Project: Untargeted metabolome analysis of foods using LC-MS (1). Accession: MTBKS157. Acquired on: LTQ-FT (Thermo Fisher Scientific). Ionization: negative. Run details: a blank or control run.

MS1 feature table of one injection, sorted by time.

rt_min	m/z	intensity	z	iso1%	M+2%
78.69	480.169	6.1e2	-	-	-
78.74	804.492	1.9e3	-	-	-
78.74	794.464	1.2e3	1	66	-
78.74	424.964	1.1e3	-	-	-
78.74	459.182	7.6e2	-	-	-
78.74	613.858	6.8e2	-	-	-
78.74	750.981	5.9e2	-	-	-
78.74	520.084	5.5e2	-	-	-
78.79	313.236	1.3e3	-	-	-
78.79	784.435	1.2e3	-	-	-
78.84	550.135	1.7e3	1	25	86
78.84	492.121	9.2e2	-	-	-
78.84	285.205	7.7e2	-	-	-
78.84	490.124	6.9e2	-	-	-
78.90	747.860	5.7e2	-	-	-
78.95	655.138	1.4e3	-	-	-
78.95	373.238	1.4e3	1	26	-
78.95	375.254	1.3e3	-	-	-
78.95	1348.902	1.0e3	-	-	-
79.00	789.155	1.9e3	-	-	-
79.00	299.203	1.5e3	-	-	-
79.00	394.587	1.1e3	-	-	-
79.00	313.236	9.7e2	-	-	-
79.00	460.349	7.3e2	-	-	-
79.00	424.937	6.3e2	-	-	-
79.00	372.226	5.7e2	-	-	-
79.05	394.592	1.4e3	-	-	-
79.05	920.684	9.9e2	-	-	-
79.11	373.238	1.4e3	-	-	-
79.11	502.227	8.7e2	-	-	-
79.16	285.205	8.7e2	-	-	-
79.16	358.247	7.1e2	1	31	-
79.16	229.180	6.9e2	-	-	-
79.16	241.179	6.7e2	-	-	-
79.16	326.185	5.8e2	-	-	-
79.22	380.973	2.1e3	-	-	-
79.22	297.151	7.3e2	-	-	-
79.22	1465.930	6.2e2	-	-	-
79.27	411.230	8.4e2	-	-	-
79.27	329.231	7.3e2	-	-	-
79.27	397.251	5.6e2	-	-	-
79.27	470.238	5.4e2	-	-	-
79.33	690.495	9.9e2	-	-	-
79.33	1110.706	6.2e2	-	-	-
79.38	460.342	6.5e2	-	-	-
79.38	393.264	5.8e2	-	-	-
79.44	613.788	1.8e3	-	-	-
79.44	789.147	1.4e3	-	-	-
79.44	424.929	9.6e2	-	-	-
79.44	502.189	7.6e2	-	-	-
79.44	255.195	7.2e2	-	-	-
79.49	552.420	1.5e3	-	-	-
79.49	690.510	1.0e3	-	-	-
79.49	297.241	7.8e2	-	-	-
79.54	789.165	1.8e3	-	-	-
79.54	339.197	1.5e3	-	-	-
79.54	394.597	1.4e3	-	-	-
79.54	1104.810	1.0e3	-	-	-
79.54	424.951	9.6e2	-	-	-
79.54	303.216	9.6e2	-	-	-
79.54	460.364	8.3e2	-	-	-
79.60	359.259	1.7e3	1	20	-
79.60	285.030	1.6e3	-	-	-
79.60	1110.731	5.6e2	-	-	-
79.60	257.211	5.5e2	-	-	-
79.65	405.264	1.3e3	-	-	-
79.65	394.586	1.1e3	-	-	-
79.65	343.265	9.5e2	-	-	-
79.71	502.207	1.0e3	-	-	-
79.76	789.170	1.8e3	-	-	-
79.76	460.357	1.1e3	-	-	-
79.76	417.228	7.8e2	-	-	-
79.76	330.977	7.3e2	-	-	-
79.87	331.228	1.1e3	-	-	-
79.87	329.231	8.9e2	-	-	-
79.87	335.202	5.2e2	-	-	-
79.92	394.610	1.3e3	-	-	-
79.92	312.170	6.0e2	-	-	-
79.92	243.195	5.6e2	-	-	-
79.97	613.863	1.0e3	-	-	-
79.97	439.215	9.8e2	-	-	-
80.03	424.966	1.4e3	-	-	-
80.03	502.228	1.1e3	-	-	-
80.03	368.304	6.2e2	-	-	-
80.08	552.456	1.4e3	-	-	-
80.08	403.249	1.3e3	-	-	-
80.08	613.845	1.2e3	-	-	-
80.08	920.734	1.0e3	-	-	-
80.08	460.378	9.5e2	-	-	-
80.08	394.615	9.2e2	-	-	-
80.08	552.464	8.6e2	-	-	-
80.08	502.240	6.4e2	-	-	-
80.13	429.240	1.2e3	-	-	-
80.13	1381.051	1.2e3	-	-	-
80.13	229.180	5.9e2	-	-	-
80.19	424.957	1.1e3	-	-	-
80.24	1104.844	9.7e2	-	-	-
80.24	502.220	8.8e2	-	-	-
80.24	431.237	5.3e2	-	-	-
80.30	920.719	8.5e2	-	-	-
